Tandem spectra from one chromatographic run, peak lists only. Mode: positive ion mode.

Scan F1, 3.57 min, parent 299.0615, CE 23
199.0729; 100
299.0618; 49
57.0699; 39
104.0264; 39
253.1948; 38
209.0746; 35
263.9046; 30

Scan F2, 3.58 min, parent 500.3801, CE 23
359.2564; 100
86.0935; 90
129.0564; 77
231.2218; 75
449.7108; 71
110.1019; 70
371.1609; 70
319.7688; 68
150.8378; 67
440.6951; 65

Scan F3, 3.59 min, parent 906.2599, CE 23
355.0705; 100
460.8168; 67
265.1176; 64
521.0148; 63
107.9668; 63
117.0909; 62
377.0653; 60
359.0289; 60
712.8396; 60
126.1377; 58

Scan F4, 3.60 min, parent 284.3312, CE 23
284.3293; 100
266.2840; 46
203.0698; 21
50.9168; 15
108.0513; 14
244.9657; 14
94.9953; 13

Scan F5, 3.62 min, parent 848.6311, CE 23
791.1586; 100
126.0415; 94
107.9670; 87
466.8543; 82
133.0867; 79
396.9905; 73
581.6998; 73
480.0811; 72
389.1505; 71
456.7500; 71

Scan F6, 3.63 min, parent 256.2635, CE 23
256.2633; 100

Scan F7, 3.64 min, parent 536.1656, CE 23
299.0621; 100
503.1076; 97
415.0363; 55
281.0510; 53
184.2025; 41
199.8541; 35
496.0232; 34
394.8713; 33
533.0662; 32

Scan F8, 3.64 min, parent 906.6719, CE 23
355.0700; 100
429.0894; 74
117.0913; 40
162.9680; 38
776.4768; 37
188.8341; 33
106.0981; 31
339.0682; 31
225.0439; 31
295.9698; 30

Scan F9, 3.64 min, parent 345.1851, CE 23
163.8342; 100
89.9557; 98
51.0215; 91
123.9958; 89
77.9078; 83

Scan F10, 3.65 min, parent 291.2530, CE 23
101.9342; 100
59.9504; 95
72.0029; 83

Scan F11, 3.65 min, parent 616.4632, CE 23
177.8207; 100
113.8844; 96
97.8806; 88
185.1745; 87
405.7278; 85
126.8887; 75

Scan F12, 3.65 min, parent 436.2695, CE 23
341.6959; 100
104.8844; 94
384.5594; 88
105.5234; 87
143.3669; 86
57.4041; 85
85.4710; 84
103.5056; 83
91.8078; 79
105.8929; 79

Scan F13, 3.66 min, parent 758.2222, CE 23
299.0619; 100
503.1075; 67
429.0883; 65
359.0286; 42
355.0698; 39
415.0366; 36
239.0949; 29
281.0511; 24
167.0558; 16
149.0451; 14

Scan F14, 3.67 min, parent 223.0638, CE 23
223.0637; 100
207.0329; 11
120.0258; 10
58.9218; 9
123.0982; 9
110.0138; 9
81.0782; 8

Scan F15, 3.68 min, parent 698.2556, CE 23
221.0843; 100
80.9480; 86
681.5659; 69
294.1963; 57
503.4458; 56

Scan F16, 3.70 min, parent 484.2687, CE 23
484.2740; 100
73.8908; 57
104.9500; 53
314.8148; 53
458.7542; 49
204.7785; 46
245.0336; 45
291.0714; 44
100.8735; 43
88.9787; 40

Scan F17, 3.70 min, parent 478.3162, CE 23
76.1088; 100
123.9356; 89
251.1727; 88
60.0207; 84

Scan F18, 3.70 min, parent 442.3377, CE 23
442.3370; 100
236.1238; 91
55.7280; 83
56.2014; 81
78.6963; 77
151.7381; 77
63.1198; 74
67.2870; 73
62.3382; 72
162.2200; 71

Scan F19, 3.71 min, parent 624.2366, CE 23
295.1036; 100
154.8398; 65
222.8787; 65
121.8982; 62

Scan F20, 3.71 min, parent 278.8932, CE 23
80.9482; 100

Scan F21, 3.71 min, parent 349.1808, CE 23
202.0656; 100
55.0519; 66
343.6595; 64
303.2622; 58
87.9893; 58
52.0073; 57
202.2359; 55

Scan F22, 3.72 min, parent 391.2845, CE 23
67.0008; 100
92.8950; 85
121.0403; 84
120.1225; 79
295.7286; 78
272.2458; 74
80.0463; 73
84.1081; 71
302.8465; 71
226.9427; 70

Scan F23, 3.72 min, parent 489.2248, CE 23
489.2249; 100
414.4596; 10
453.8107; 8
136.9504; 8
232.9654; 8
69.9822; 8
313.3344; 7

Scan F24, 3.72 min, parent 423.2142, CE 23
423.2143; 100
150.9437; 7
77.9898; 6
168.8097; 6

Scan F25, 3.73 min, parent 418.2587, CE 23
238.2529; 100
66.8874; 85
111.9974; 85
206.7568; 81
123.0381; 80
312.7415; 80
281.9139; 75
353.7434; 74
126.1285; 72
54.0398; 69

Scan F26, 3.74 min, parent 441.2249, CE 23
441.2246; 100
332.7402; 5
137.9085; 5
308.1806; 5

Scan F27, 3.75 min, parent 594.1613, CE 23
577.1329; 100
184.0731; 63
64.9768; 41
160.8859; 36

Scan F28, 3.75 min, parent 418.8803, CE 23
62.8873; 100
159.0459; 96
134.1238; 92

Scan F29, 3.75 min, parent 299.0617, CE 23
299.0623; 100
199.0733; 92
101.0963; 80
253.1947; 76
189.8589; 69
54.9565; 68
233.7594; 65
162.0685; 59

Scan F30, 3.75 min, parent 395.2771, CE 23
395.2767; 100
78.7205; 10
289.5359; 9
314.6024; 9
146.2158; 9
98.2078; 9
62.6461; 8

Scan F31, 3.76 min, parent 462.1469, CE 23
81.1240; 100
84.6292; 95
101.0560; 89
294.0436; 85
197.9825; 85
60.1854; 84
89.5417; 83
62.7869; 82
73.4399; 79
61.5307; 77

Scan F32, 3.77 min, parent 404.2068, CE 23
73.1042; 100
237.0549; 94
91.0755; 85
318.7072; 84
53.9427; 80
147.9247; 79

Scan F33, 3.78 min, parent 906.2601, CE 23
429.0879; 100
815.6838; 61
602.5037; 61
710.9138; 58
103.8838; 58
413.2756; 58
778.3243; 55
394.1483; 55
456.0240; 53

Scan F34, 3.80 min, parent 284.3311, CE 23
284.3300; 100
266.2845; 25
242.8689; 10
190.7942; 10
135.8467; 9
57.9958; 9
209.0144; 9
227.9063; 9
268.2402; 8

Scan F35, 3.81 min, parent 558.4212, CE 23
202.0658; 100
405.4034; 72
501.9222; 58
199.2345; 57
125.1081; 56

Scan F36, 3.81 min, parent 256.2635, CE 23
256.2634; 100

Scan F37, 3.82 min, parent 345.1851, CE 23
237.2946; 100
69.6237; 97
111.2762; 95
160.2908; 94
210.3743; 93
128.3896; 91
54.1497; 89
53.6955; 88
164.8266; 88
56.1857; 84

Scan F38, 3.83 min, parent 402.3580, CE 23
402.3583; 100
283.2631; 45
130.8508; 11
224.1038; 10
298.9136; 9
315.0024; 9
296.8952; 9
94.9797; 9
296.2979; 8

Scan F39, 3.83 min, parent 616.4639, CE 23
390.7071; 100
138.0410; 94
612.6384; 89

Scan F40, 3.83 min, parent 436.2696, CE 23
91.9540; 100
82.0345; 97
53.0024; 91
128.1623; 90
341.8714; 89
293.2384; 88
88.9122; 86

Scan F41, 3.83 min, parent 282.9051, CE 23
92.0566; 100

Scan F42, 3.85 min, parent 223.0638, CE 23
223.0634; 100
140.8684; 11

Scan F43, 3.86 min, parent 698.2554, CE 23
239.0955; 100
202.0889; 84
369.1227; 83
202.0657; 75
295.1026; 73
80.9480; 57
221.0846; 56
692.1343; 51
99.0975; 50
203.2178; 50

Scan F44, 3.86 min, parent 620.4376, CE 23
603.4107; 100
202.0888; 86
620.4412; 65
89.0597; 53
184.0735; 53
294.6974; 46
357.1984; 46
84.9872; 45
227.1446; 45
545.7146; 44

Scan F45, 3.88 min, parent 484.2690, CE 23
484.2753; 100
260.3968; 25
55.7944; 24
55.7994; 23
59.4160; 23
143.2317; 23
235.2486; 23

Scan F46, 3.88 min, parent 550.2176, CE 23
398.4825; 100
417.6620; 96
470.5641; 92
279.8476; 89

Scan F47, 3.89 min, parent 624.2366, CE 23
486.7475; 100
208.8799; 94
95.8737; 90
546.8500; 80
358.6594; 80
453.3062; 79
199.9980; 74

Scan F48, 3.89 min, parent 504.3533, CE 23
416.0357; 100
299.0609; 86
415.0346; 69
327.7282; 60
55.9572; 59
466.1346; 56
251.1953; 55
113.8794; 51
166.8608; 48

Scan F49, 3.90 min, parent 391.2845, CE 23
170.5944; 100
232.5619; 93
61.6332; 85
123.1285; 85
277.1748; 85
61.0255; 83
112.8043; 81

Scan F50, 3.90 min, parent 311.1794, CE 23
218.1836; 100
209.9395; 98
246.0923; 89

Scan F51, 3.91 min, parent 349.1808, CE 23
315.5013; 100
73.4383; 99
302.5347; 98
61.5322; 95
60.6989; 95
320.0636; 94
52.8992; 90
64.4215; 89
64.9937; 89
60.4275; 87

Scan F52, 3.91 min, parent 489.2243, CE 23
489.2245; 100
474.0603; 9
392.2942; 7
456.9138; 7
366.2140; 7
262.8864; 7
332.8479; 7

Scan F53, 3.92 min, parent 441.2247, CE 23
441.2246; 100
325.8224; 5

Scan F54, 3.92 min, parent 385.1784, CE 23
385.1782; 100
79.0543; 6
52.0357; 6
290.9320; 6

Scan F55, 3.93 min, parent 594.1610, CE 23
184.0733; 100
577.1328; 49
288.6844; 40
109.1152; 35

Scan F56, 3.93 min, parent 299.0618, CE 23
155.8083; 100
133.1003; 98
199.8298; 92
198.0658; 92
167.9922; 88

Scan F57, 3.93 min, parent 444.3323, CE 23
427.3009; 100
262.0207; 76
104.0370; 75
209.9827; 68
54.9271; 68

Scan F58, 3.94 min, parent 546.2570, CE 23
546.2562; 100
184.0728; 6
167.9797; 3
434.2396; 3
292.3273; 3
206.1755; 3
78.9603; 3
238.1920; 3

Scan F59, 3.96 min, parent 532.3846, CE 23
403.2328; 100
515.3562; 82
184.0733; 75
112.0741; 65
328.8314; 61
149.9621; 60
81.9053; 56
383.1054; 54
178.9316; 53

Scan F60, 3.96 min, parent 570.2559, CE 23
570.2557; 100
184.0735; 19
429.2492; 7
233.9642; 7
419.2317; 7
111.9162; 6
539.7274; 6
501.8285; 5
533.0739; 5

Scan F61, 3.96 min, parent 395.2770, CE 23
395.2763; 100
210.3063; 12
198.5065; 11
213.5437; 11
87.7092; 10
52.4571; 10
167.8540; 10
66.9466; 10
207.7233; 9
72.6104; 9

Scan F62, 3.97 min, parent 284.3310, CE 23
284.3306; 100
266.2848; 13
240.2705; 7
278.0592; 7
197.7863; 7
246.8290; 6
163.1915; 6

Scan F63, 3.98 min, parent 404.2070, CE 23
58.0597; 100
291.8447; 88
85.0611; 84
338.8448; 84
53.0272; 83

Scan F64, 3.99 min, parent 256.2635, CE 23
256.2634; 100

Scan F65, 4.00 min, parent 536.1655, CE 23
299.0615; 100
415.0366; 47
503.1058; 35
359.0292; 28
281.0513; 28
156.1254; 24
123.8781; 21
246.1991; 21
376.0156; 21
185.9285; 20

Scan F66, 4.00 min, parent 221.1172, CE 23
221.1172; 100
90.9766; 21
83.0558; 6
52.0649; 5

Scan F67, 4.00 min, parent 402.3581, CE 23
402.3577; 100
283.2629; 47
205.0240; 10
101.4417; 9
60.6978; 9
119.8073; 8
102.3651; 8
58.5476; 8
65.1020; 8
155.2708; 8

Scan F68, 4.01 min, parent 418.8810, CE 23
77.0976; 100
318.0801; 99
324.0081; 96
397.8618; 91
313.1988; 89
104.0766; 85
90.0709; 85
195.2043; 78
86.9203; 77

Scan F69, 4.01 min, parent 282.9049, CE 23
89.0449; 100
196.0214; 96
148.0066; 84

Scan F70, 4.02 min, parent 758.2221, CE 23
299.0618; 100
429.0885; 64
503.1079; 52
355.0695; 45
415.0369; 39
359.0283; 32
281.0511; 30
239.0953; 19
167.0555; 12
758.2277; 11

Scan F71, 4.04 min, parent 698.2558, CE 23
202.0889; 100
239.0953; 97
369.1219; 92
80.9480; 86
295.1031; 75
221.0849; 72
378.0840; 65
501.9536; 56
197.8977; 55
395.9684; 54

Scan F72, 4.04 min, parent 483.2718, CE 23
483.2720; 100
184.0735; 17
232.7322; 10
92.9459; 10
219.8502; 10

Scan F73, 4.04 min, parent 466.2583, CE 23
325.2721; 100
180.8582; 62
450.0340; 60
86.8620; 59
87.1127; 58

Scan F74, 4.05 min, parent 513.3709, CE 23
184.0732; 100
413.9065; 8
270.0212; 8
387.3581; 7
71.9708; 7
210.0706; 7

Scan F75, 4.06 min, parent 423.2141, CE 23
423.2134; 100
186.8376; 6
331.7287; 6
193.0220; 5

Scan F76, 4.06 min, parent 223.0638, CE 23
223.0642; 100
207.0322; 13
101.0259; 12
98.9305; 12
69.0290; 11
87.8944; 10

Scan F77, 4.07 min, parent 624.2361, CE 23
202.0658; 100
369.1219; 97
184.0734; 97
89.0599; 75
371.0618; 65
115.9865; 62
375.2732; 60
134.9586; 60

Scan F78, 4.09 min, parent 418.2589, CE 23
213.0927; 100
66.3811; 88
134.2775; 88
96.4812; 86
329.1882; 82
64.9719; 81
103.8252; 79

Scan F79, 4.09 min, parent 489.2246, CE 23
489.2249; 100
155.1710; 6
108.9541; 6
140.9550; 4

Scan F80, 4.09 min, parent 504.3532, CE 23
299.0609; 100
494.9088; 73
416.0363; 73
60.0553; 59

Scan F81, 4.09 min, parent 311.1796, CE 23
237.0585; 100
166.0923; 92
105.8775; 89
64.9886; 85

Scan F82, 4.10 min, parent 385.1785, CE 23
385.1783; 100
67.0544; 4
131.0857; 3
109.1010; 3
151.0259; 3
367.9577; 3
79.0544; 3
111.8775; 2

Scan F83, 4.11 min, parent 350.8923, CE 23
90.9764; 100
282.9051; 99
160.1735; 47
60.9498; 43
186.0414; 41
63.9937; 40

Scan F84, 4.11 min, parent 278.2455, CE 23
278.2466; 100
250.6427; 33
216.4707; 33
155.7424; 29
120.6325; 29
84.9733; 28
70.8615; 28

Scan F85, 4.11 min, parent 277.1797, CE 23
277.1798; 100
230.8678; 7
161.0963; 7
173.8013; 5

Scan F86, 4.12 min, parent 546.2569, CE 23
546.2561; 100
184.0739; 3
485.2045; 3
61.8981; 2
248.8999; 2
258.2208; 2
61.0842; 2
121.1242; 2

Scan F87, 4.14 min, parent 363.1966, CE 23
249.9235; 100
158.8428; 95
278.3472; 95
97.1014; 93

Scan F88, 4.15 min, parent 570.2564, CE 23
570.2564; 100
371.2281; 10
184.0732; 8
509.2029; 4
192.7991; 4
325.2421; 4
565.4760; 3
319.2203; 3
257.1939; 3
428.1604; 3

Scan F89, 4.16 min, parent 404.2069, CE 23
66.2448; 100
191.8292; 100
53.6647; 98
314.4757; 97
66.3118; 90
233.7592; 89
105.9537; 87
50.1458; 83
73.7903; 83
75.4278; 81

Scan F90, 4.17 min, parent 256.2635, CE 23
256.2633; 100

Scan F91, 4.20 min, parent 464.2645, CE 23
333.0355; 100
346.8055; 94
65.0986; 93
349.2684; 92
381.9196; 86
346.7774; 79

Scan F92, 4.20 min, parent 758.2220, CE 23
299.0618; 100
429.0887; 68
503.1071; 59
355.0697; 50
415.0364; 42
281.0511; 34
359.0286; 33
239.0950; 22
221.0845; 16
149.0450; 11

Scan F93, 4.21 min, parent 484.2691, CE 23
484.2746; 100
467.3583; 27
69.0925; 21
250.9760; 20
114.8661; 19
285.8932; 19
159.9040; 19
95.0815; 18
171.0303; 18

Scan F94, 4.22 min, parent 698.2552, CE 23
369.1214; 100
239.0952; 84
221.0856; 49
206.0383; 45
317.9428; 45
147.0515; 44
343.7624; 43
149.9201; 38

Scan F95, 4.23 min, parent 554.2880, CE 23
413.2679; 100
106.1090; 12
107.9805; 11
102.0386; 11
203.0170; 10
413.2935; 10
123.8875; 10
58.9733; 9

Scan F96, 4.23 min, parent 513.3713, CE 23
184.0734; 100
513.3709; 15
470.2356; 8
103.0695; 5
410.6986; 4
309.9497; 4
77.8990; 4
461.3204; 4
214.1450; 4

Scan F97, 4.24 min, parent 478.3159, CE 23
337.2747; 100
190.8842; 97
85.0911; 73
135.1279; 72
146.8240; 69
61.9481; 67
100.0171; 65

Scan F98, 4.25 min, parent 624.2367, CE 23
184.0734; 100
149.8053; 24
172.8493; 23
383.8081; 23
232.7744; 19
183.8669; 19
417.4352; 19

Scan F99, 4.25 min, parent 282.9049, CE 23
146.1447; 100
139.0151; 93

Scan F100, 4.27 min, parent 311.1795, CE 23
311.1812; 100
295.1200; 81
53.9771; 77
139.0197; 69
262.7632; 69
105.0701; 67
190.0931; 61
133.8845; 58

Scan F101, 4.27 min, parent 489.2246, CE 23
489.2245; 100
446.2355; 5
137.9169; 4
229.0390; 4
474.2113; 4
117.0033; 4
60.0124; 4
355.1643; 4
55.9840; 3

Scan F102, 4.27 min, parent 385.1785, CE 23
385.1783; 100
67.0542; 4
332.7613; 2
61.9035; 2
165.8421; 2

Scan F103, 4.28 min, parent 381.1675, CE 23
381.1669; 100
138.9959; 4
64.9110; 4
100.1210; 4
358.2704; 4

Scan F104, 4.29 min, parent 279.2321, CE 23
279.2319; 100
80.9478; 10
61.0344; 9
83.0611; 8
142.1084; 7
215.8959; 7

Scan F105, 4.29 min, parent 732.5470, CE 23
89.0599; 100
133.0861; 91
224.8206; 40
117.1480; 39
184.0734; 37
519.4193; 37
117.0912; 36
177.1125; 34
340.9109; 34
717.2057; 34

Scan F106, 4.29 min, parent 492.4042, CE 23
298.8587; 100
387.1501; 96
363.4365; 95
88.9782; 94

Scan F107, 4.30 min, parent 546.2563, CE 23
546.2560; 100
184.0732; 8
485.2049; 3
167.9797; 2
207.9982; 2
291.2307; 2
65.9576; 2
363.8743; 2
492.7428; 1
503.2171; 1

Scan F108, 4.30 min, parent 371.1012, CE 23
355.0701; 100
285.0099; 20
104.8862; 18
68.0850; 17
55.0819; 17

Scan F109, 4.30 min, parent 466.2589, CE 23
325.2734; 100
112.9064; 15
66.0204; 14
218.1340; 14

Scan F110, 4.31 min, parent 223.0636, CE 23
223.0636; 100
136.1329; 9

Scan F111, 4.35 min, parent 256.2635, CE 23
256.2632; 100

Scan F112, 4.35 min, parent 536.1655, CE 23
184.0730; 100
299.0622; 54
503.1068; 31
281.0521; 18
492.4388; 12
520.4838; 12
518.6603; 12
89.9204; 12
483.4022; 11
121.9719; 11

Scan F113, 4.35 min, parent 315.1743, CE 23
244.9503; 100
202.9018; 94
99.9359; 94
129.1735; 91
62.0597; 87

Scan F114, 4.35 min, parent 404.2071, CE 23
175.5895; 100
141.9781; 99
337.2673; 99
276.4973; 95
342.3625; 93
54.2764; 93
59.6572; 93
160.5266; 92
270.3735; 92
66.7627; 92

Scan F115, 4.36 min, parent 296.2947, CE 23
296.2951; 100
102.0229; 6
249.7601; 6
73.0662; 6

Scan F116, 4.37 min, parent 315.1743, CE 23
298.3103; 100
229.1437; 54
65.8380; 49
154.6326; 47
70.4394; 45
114.4057; 43

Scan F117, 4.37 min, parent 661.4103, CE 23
177.1116; 100
387.2999; 97
439.1505; 95
319.2272; 85
284.1113; 83
430.0488; 82
225.1273; 77

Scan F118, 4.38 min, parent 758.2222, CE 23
299.0617; 100
429.0892; 69
503.1071; 63
355.0704; 50
415.0360; 46
359.0282; 42
281.0508; 35
239.0949; 21
221.0846; 16
341.0184; 13

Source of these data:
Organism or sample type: Homo sapiens
Mass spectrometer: Thermo Orbitrap Exploris 240
Treatment: mock infection
Time: 48 hours post infection
Strain: HFF-hTERT fibroblasts
Material: cultured fibroblast cells
This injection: infection status: Uninfected
Study: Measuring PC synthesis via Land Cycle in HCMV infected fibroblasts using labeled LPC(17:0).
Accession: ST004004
